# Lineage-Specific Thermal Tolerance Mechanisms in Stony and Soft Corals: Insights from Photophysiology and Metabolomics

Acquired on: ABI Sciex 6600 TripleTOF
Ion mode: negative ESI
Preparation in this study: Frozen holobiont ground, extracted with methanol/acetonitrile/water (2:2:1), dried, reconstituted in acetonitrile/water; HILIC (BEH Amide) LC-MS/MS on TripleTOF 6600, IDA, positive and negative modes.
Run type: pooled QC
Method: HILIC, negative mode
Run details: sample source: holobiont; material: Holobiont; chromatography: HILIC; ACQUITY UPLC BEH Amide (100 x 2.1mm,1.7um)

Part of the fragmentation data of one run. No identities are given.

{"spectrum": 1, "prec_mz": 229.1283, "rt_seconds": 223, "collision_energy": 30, "msms": [[41.9994, 100], [87.0082, 4], [112.0898, 45]]}

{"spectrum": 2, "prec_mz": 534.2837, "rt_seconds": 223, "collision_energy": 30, "msms": [[401.2419, 45], [462.2843, 85], [462.3042, 85], [490.2740, 100]]}

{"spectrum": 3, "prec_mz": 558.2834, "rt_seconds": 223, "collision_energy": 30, "msms": [[244.1519, 2], [265.1461, 20], [528.2908, 18], [528.3215, 100], [540.3087, 21], [540.3354, 11], [558.2897, 18]]}

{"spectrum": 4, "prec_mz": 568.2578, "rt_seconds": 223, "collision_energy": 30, "msms": [[152.9940, 100], [171.0006, 10], [201.0209, 14], [481.2310, 67], [494.3535, 34]]}

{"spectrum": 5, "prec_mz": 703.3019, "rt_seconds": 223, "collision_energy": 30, "msms": [[61.9889, 7], [647.3212, 100]]}

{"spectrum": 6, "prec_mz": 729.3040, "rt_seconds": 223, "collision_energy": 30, "msms": [[647.3107, 12], [647.3293, 12], [669.2782, 100]]}

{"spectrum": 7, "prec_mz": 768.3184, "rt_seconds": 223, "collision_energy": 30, "msms": [[61.9893, 100]]}

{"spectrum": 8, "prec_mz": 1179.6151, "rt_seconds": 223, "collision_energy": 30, "msms": [[1119.6019, 100], [1119.6447, 7]]}

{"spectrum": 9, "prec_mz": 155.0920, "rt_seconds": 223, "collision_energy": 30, "msms": [[59.0137, 100], [76.9710, 5]]}

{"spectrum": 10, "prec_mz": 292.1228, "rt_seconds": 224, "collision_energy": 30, "msms": [[59.0127, 4], [61.9886, 100]]}

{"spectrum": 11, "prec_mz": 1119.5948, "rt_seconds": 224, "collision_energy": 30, "msms": [[61.9876, 1], [541.1773, 3], [559.1549, 5], [559.1763, 4], [817.3720, 2], [843.3842, 13], [863.4175, 2], [1119.6047, 100]]}

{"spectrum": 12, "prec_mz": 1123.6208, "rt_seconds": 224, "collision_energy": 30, "msms": [[61.9907, 6], [795.4116, 10], [813.4290, 10], [869.3952, 52], [1119.6262, 35], [1123.6277, 100]]}

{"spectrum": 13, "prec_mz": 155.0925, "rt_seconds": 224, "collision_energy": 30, "msms": [[59.0146, 100], [59.0618, 2], [76.9698, 11]]}

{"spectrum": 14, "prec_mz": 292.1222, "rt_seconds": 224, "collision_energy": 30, "msms": [[45.9932, 4], [61.9887, 100]]}

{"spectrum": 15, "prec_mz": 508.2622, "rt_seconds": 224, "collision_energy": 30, "msms": [[61.9894, 14], [78.9659, 11], [239.2384, 19], [436.2686, 55], [436.2842, 17], [464.2759, 100]]}

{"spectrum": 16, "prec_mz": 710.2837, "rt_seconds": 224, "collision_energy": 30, "msms": [[61.9879, 28], [590.2177, 16], [603.2713, 16], [643.2735, 100]]}

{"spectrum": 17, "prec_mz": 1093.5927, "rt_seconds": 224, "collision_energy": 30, "msms": [[817.3809, 31], [817.4044, 100], [1093.5885, 87]]}

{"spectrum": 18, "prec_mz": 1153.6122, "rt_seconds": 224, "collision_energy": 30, "msms": [[817.3784, 3], [1093.5063, 5], [1093.5928, 100]]}

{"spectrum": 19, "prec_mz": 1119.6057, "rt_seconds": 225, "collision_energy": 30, "msms": [[541.1857, 4], [577.1786, 2], [817.3842, 5], [843.4213, 16], [845.3995, 5], [861.4080, 7], [961.2576, 10], [1065.8142, 8], [1119.6118, 100]]}

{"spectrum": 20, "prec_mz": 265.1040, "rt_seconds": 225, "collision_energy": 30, "msms": [[59.0145, 4], [79.9578, 5], [96.9598, 100], [106.9789, 6], [150.0279, 4], [240.2274, 3], [241.0753, 2], [241.2910, 8], [242.8335, 1], [243.2941, 2], [243.9665, 4], [244.9703, 1], [245.1340, 9]]}

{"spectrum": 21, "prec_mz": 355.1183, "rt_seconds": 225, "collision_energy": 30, "msms": [[61.9883, 100], [124.9832, 1]]}

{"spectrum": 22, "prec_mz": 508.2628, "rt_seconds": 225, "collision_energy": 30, "msms": [[78.9614, 6], [168.0044, 4], [196.0313, 4], [203.0863, 4], [224.0388, 6], [239.2334, 3], [258.9542, 10], [375.2243, 15], [421.2682, 9], [436.2780, 100], [464.2718, 88]]}

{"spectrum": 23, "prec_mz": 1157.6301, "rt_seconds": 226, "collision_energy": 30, "msms": [[843.3476, 7], [1096.6140, 7], [1097.6130, 100], [1097.6669, 5], [1157.6243, 5]]}

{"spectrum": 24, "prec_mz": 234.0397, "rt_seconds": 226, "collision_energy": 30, "msms": [[61.9884, 38], [96.0508, 47], [108.0454, 100]]}

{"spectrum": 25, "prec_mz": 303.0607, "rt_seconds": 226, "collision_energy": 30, "msms": [[59.0154, 51], [61.9906, 28], [111.0534, 19], [141.0022, 100], [159.0122, 45], [161.0118, 11], [203.0173, 51], [257.0703, 43]]}

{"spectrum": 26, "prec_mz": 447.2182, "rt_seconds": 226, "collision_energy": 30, "msms": [[171.0745, 57], [280.0405, 36], [417.2036, 100]]}

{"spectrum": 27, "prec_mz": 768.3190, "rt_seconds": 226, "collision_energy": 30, "msms": [[61.9883, 77], [152.0318, 21], [556.9418, 100], [556.9766, 80]]}

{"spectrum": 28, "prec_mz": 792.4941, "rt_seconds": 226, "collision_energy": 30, "msms": [[241.0099, 1], [458.9694, 1], [792.5016, 100]]}

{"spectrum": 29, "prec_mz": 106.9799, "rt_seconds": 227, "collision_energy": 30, "msms": [[79.9578, 100]]}

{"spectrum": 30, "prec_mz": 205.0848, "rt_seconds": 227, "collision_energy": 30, "msms": [[59.0134, 100]]}

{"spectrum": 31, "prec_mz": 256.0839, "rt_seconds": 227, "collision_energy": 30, "msms": [[59.0128, 74], [79.9572, 11], [80.9652, 44], [136.0082, 3], [136.9916, 12], [182.0449, 100]]}

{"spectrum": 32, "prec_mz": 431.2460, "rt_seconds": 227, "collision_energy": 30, "msms": [[59.0118, 24], [129.1035, 60], [357.2033, 100]]}

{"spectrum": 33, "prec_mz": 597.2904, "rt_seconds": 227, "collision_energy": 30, "msms": [[152.9944, 4], [241.0099, 10], [281.2440, 21], [553.3270, 22], [597.2902, 100]]}

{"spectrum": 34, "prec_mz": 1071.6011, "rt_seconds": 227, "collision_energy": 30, "msms": [[274.0378, 4], [769.3489, 4], [795.3904, 26], [817.3895, 53], [1071.5975, 100]]}

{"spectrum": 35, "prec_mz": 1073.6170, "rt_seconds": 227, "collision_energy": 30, "msms": [[559.1777, 42], [797.4168, 100]]}

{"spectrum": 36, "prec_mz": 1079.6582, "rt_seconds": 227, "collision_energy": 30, "msms": [[797.4066, 18], [1079.6681, 100]]}

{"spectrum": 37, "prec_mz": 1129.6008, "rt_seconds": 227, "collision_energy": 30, "msms": [[1069.5927, 100]]}

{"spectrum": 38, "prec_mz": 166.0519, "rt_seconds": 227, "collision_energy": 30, "msms": [[79.9574, 100]]}

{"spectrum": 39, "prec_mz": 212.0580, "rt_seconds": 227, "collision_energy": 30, "msms": [[44.9984, 9], [79.9581, 73], [124.0165, 60], [152.0356, 100]]}

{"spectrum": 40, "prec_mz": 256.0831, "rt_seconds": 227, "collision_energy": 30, "msms": [[59.0141, 88], [78.9858, 6], [79.9579, 6], [80.9641, 34], [136.9891, 10], [182.0466, 100]]}

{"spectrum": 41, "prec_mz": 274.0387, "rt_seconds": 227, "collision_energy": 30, "msms": [[79.9540, 15], [106.9798, 100], [211.0714, 45]]}

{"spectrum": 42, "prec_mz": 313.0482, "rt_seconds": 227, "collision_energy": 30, "msms": [[87.0055, 100], [91.0195, 20]]}

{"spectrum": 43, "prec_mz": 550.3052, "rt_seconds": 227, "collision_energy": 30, "msms": [[106.9738, 2], [152.9950, 45], [171.0029, 2], [463.2834, 100], [520.2493, 13]]}

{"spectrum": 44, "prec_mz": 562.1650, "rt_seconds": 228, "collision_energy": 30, "msms": [[106.9803, 11], [136.9977, 13], [154.0307, 34], [166.0535, 89], [226.0741, 41], [228.0421, 25], [228.0573, 100], [274.0439, 41]]}

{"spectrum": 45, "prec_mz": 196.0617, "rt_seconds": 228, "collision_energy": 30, "msms": [[78.9858, 99], [80.9598, 33], [80.9686, 100]]}

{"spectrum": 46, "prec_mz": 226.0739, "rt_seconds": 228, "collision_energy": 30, "msms": [[59.0139, 100], [79.9567, 40], [106.9793, 2], [152.0371, 100]]}

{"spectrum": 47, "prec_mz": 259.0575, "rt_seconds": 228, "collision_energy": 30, "msms": [[59.0136, 18], [61.9879, 100], [79.9540, 11], [96.9569, 50], [124.0384, 19], [152.0394, 23], [198.9827, 24], [199.0035, 18]]}

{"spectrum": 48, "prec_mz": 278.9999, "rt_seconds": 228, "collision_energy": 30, "msms": [[61.9871, 100], [136.9846, 50]]}

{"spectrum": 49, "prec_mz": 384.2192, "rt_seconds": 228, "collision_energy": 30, "msms": [[59.0134, 15], [129.0231, 2], [156.9750, 4], [173.0139, 30], [173.0995, 4], [210.1083, 9], [217.0016, 100], [254.2260, 4], [342.2007, 9]]}

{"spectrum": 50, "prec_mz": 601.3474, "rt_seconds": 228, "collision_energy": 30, "msms": [[469.2997, 5], [513.3044, 7], [557.3228, 61], [601.3535, 100]]}

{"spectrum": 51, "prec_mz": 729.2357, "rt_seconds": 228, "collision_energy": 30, "msms": [[166.0535, 14], [226.0792, 37], [228.0521, 58], [228.0689, 25], [274.0408, 100]]}

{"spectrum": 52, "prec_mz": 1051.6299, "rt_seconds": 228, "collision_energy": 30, "msms": [[541.1609, 2], [795.3949, 6], [797.4164, 7], [813.4388, 3], [815.4268, 4], [823.3908, 2], [823.4291, 1], [841.4478, 1], [1051.6306, 100]]}

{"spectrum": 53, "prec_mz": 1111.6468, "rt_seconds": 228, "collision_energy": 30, "msms": [[769.3863, 1], [795.4100, 1], [797.4139, 1], [1051.6366, 100], [1051.7032, 1], [1051.7772, 2]]}

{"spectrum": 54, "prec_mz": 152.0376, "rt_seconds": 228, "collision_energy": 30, "msms": [[79.9574, 100], [152.0412, 2]]}

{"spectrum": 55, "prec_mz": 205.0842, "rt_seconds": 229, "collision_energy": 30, "msms": [[59.0127, 22], [59.0191, 22], [61.0187, 100], [119.0516, 93], [133.0655, 98]]}

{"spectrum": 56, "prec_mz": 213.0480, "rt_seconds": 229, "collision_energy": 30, "msms": [[79.9609, 100]]}

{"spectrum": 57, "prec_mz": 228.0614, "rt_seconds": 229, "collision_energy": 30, "msms": [[59.0139, 34], [60.0176, 1], [60.9943, 30], [61.0165, 6], [79.9569, 100], [81.9534, 10], [106.9799, 24], [107.9842, 2], [136.0034, 2], [151.0322, 5], [153.0371, 2], [154.0352, 42], [166.0553, 3]]}

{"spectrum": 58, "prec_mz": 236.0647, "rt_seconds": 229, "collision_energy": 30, "msms": [[41.9970, 35], [42.0024, 18], [141.0064, 65], [148.0257, 100]]}

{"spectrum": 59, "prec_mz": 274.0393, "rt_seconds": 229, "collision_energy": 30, "msms": [[79.9547, 11], [106.9794, 100], [168.0149, 4], [211.0583, 14]]}

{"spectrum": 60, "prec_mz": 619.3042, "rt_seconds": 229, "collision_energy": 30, "msms": [[575.2797, 52], [617.3544, 6], [619.2993, 100]]}
